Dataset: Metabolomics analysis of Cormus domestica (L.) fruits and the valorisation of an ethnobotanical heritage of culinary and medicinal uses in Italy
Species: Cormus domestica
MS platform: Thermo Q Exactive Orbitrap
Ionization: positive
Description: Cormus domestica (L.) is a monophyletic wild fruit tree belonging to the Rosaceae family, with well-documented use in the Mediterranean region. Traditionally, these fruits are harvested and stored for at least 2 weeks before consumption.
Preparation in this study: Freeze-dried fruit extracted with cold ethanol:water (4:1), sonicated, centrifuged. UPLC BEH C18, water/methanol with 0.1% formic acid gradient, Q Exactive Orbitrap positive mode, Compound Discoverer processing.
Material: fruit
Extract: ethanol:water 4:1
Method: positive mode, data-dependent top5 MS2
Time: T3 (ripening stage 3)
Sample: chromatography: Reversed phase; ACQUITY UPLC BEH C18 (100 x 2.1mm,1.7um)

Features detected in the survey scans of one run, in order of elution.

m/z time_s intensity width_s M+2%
227.128 390 5.5e6 6 -
249.110 390 3.2e6 6 -
387.199 390 9.2e5 7 -
417.173 390 8.1e5 3 -
153.127 391 4.6e6 5 -
281.172 391 1.6e6 6 -
353.193 391 1.0e6 6 -
283.188 391 9.1e5 5 -
351.178 391 8.4e5 15 -
141.958 391 3.0e6 17 -
327.141 391 1.9e6 4 -
135.982 391 1.2e6 220 -
213.149 391 7.7e5 5 -
365.157 391 6.9e5 15 -
134.996 392 5.9e6 13 -
129.052 392 4.1e6 14 -
241.203 392 1.9e6 3 -
90.977 392 1.3e6 16 -
140.068 392 1.2e6 13 -
417.118 392 6.8e5 3 -
200.201 392 6.2e5 4 -
457.241 392 6.0e5 6 -
403.230 392 5.4e5 5 -
313.162 393 8.0e5 9 -
379.172 393 5.3e5 14 -
323.146 394 6.5e6 4 -
159.080 394 2.9e6 3 -
381.188 394 1.5e6 10 -
346.222 394 1.2e6 5 -
293.172 394 1.0e6 14 -
267.120 394 9.5e5 14 -
330.227 394 8.7e5 6 -
365.193 394 5.7e5 7 -
439.230 394 5.6e5 13 -
443.225 394 5.0e5 13 -
295.152 395 4.4e6 3 -
307.151 395 2.3e6 5 -
318.191 395 1.5e6 4 -
355.173 395 1.3e6 3 -
267.159 395 1.1e6 6 -
302.196 395 1.0e6 9 -
483.220 395 5.4e5 3 -
247.063 395 6.0e6 4 -
377.221 395 5.4e6 3 -
257.054 395 4.3e6 3 74
247.139 395 2.0e6 4 -
254.057 395 1.9e6 3 -
215.113 395 1.5e6 3 -
278.081 395 1.4e6 4 -
249.063 395 1.3e6 3 -
144.138 395 6.9e5 7 -
225.110 395 5.2e5 27 -
249.101 396 2.7e6 4 -
236.167 396 1.2e6 43 -
360.289 396 9.7e5 3 -
201.148 396 7.5e5 6 -
809.622 397 5.2e6 4 -
429.756 397 5.0e6 4 -
441.173 397 4.1e6 4 -
436.217 397 3.5e6 4 -
452.777 397 3.4e6 5 -
99.199 397 3.3e6 4 -
830.552 397 3.0e6 4 -
419.330 397 2.2e6 4 -
427.258 397 2.1e6 4 -
449.768 397 2.0e6 5 -
812.572 397 1.7e6 2 -
90.619 397 1.5e6 4 -
91.461 397 1.4e6 3 -
90.617 397 1.3e6 4 -
439.269 397 1.3e6 4 -
99.324 397 1.2e6 3 -
114.091 397 1.2e6 15 -
396.299 397 1.1e6 3 -
426.771 397 1.0e6 5 -
431.783 397 1.0e6 4 -
153.127 398 5.2e6 4 -
575.433 398 4.2e6 3 -
353.145 398 2.2e6 3 -
423.257 398 1.8e6 4 -
430.322 398 1.6e6 5 -
882.564 398 1.1e6 3 -
461.752 398 9.9e5 4 -
417.771 398 7.5e5 3 -
586.925 398 5.1e5 3 -
90.506 399 2.8e6 5 -
837.653 399 1.6e6 6 -
383.957 399 1.4e6 4 -
141.127 399 8.7e5 4 -
246.170 399 5.0e5 4 -
509.886 399 4.3e6 3 -
209.153 399 3.5e6 4 -
299.110 399 2.5e6 3 -
231.135 399 1.9e6 3 -
191.143 399 1.6e6 4 -
340.259 399 1.3e6 3 -
143.034 399 1.1e6 15 -
137.132 399 9.6e5 5 -
469.277 399 8.5e5 3 -
486.771 399 5.9e5 5 -
130.965 399 5.4e5 178 -
173.985 400 3.7e6 16 -
301.163 400 3.2e6 3 -
520.876 400 2.3e6 3 -
355.173 400 1.7e6 4 -
165.091 400 1.1e6 5 -
237.185 400 9.2e5 3 -
395.793 400 9.1e5 5 -
279.120 400 7.8e5 5 -
207.135 401 4.2e6 3 -
253.141 401 3.5e6 4 -
185.153 401 2.0e6 4 -
295.188 401 1.9e6 4 -
167.143 401 1.9e6 4 -
269.136 401 1.7e6 6 -
213.148 401 1.5e6 5 -
211.094 401 1.2e6 6 -
263.125 401 1.2e6 6 -
197.114 401 1.2e6 8 -
327.178 401 9.8e5 11 -
237.109 402 1.2e6 11 -
321.167 402 9.0e5 10 -
197.078 402 5.4e5 11 -
198.148 402 5.1e5 6 -
162.991 403 1.2e6 6 -
351.178 403 1.0e6 11 -
140.068 403 1.1e6 9 -
397.183 403 8.1e5 9 -
309.227 403 7.2e5 9 -
316.212 403 7.1e5 8 -
241.177 403 5.6e5 4 -
129.052 404 4.1e6 11 -
323.146 404 3.1e6 6 -
293.136 404 3.0e6 6 -
331.209 404 1.8e6 9 -
325.162 404 1.4e6 7 -
339.141 404 1.4e6 4 -
373.147 404 1.3e6 3 -
346.222 404 9.0e5 4 -
350.217 404 8.9e5 6 -
318.191 404 8.8e5 3 -
322.186 404 6.2e5 6 -
164.107 404 5.3e5 3 -
209.078 404 5.0e5 11 -
327.141 405 5.5e6 6 -
279.157 405 2.3e6 4 -
381.188 405 1.5e6 11 -
171.979 405 8.6e5 119 -
343.115 405 6.8e5 5 -
631.975 406 1.4e6 3 -
653.957 406 1.3e6 2 -
421.652 406 1.0e6 3 -
642.966 406 9.9e5 3 -
436.307 406 9.6e5 3 -
134.996 407 5.7e6 6 -
311.146 407 2.3e6 6 -
337.162 407 1.2e6 4 -
143.034 407 1.2e6 10 -
289.141 407 6.8e5 5 -
305.136 407 6.1e5 6 -
334.274 407 5.6e5 11 -
246.243 407 5.3e5 10 -
167.143 408 3.1e6 3 -
185.153 408 2.9e6 3 -
566.427 408 2.7e6 3 -
577.418 408 2.3e6 3 -
377.954 408 1.4e6 3 -
385.281 408 1.2e6 3 -
392.943 408 9.0e5 3 -
425.214 408 5.3e5 10 -
277.141 408 3.7e6 5 -
367.136 408 2.4e6 2 -
369.188 408 1.9e6 6 -
239.162 408 1.8e6 11 -
128.980 408 9.5e5 137 -
300.217 408 6.8e5 3 -
439.230 408 6.2e5 10 -
195.099 409 3.7e6 4 -
155.106 409 3.1e6 6 -
158.154 409 2.1e6 6 -
320.258 409 1.6e6 3 -
137.096 409 1.4e6 15 -
255.159 409 1.3e6 6 -
195.138 409 8.3e5 27 -
345.154 409 7.4e5 3 -
275.125 409 5.4e5 4 -
336.290 409 5.2e5 3 -
295.152 410 5.8e6 3 -
332.258 410 1.8e6 3 -
184.133 410 7.6e5 4 -
318.227 410 7.2e5 3 -
285.131 410 6.8e5 5 -
485.299 411 4.2e6 3 -
481.303 411 3.4e6 3 -
486.863 411 1.6e6 6 -
113.335 411 1.3e6 3 -
103.075 411 7.9e5 87 -
488.326 411 7.1e5 3 -
103.182 411 6.7e5 3 -
540.304 411 6.3e5 3 -
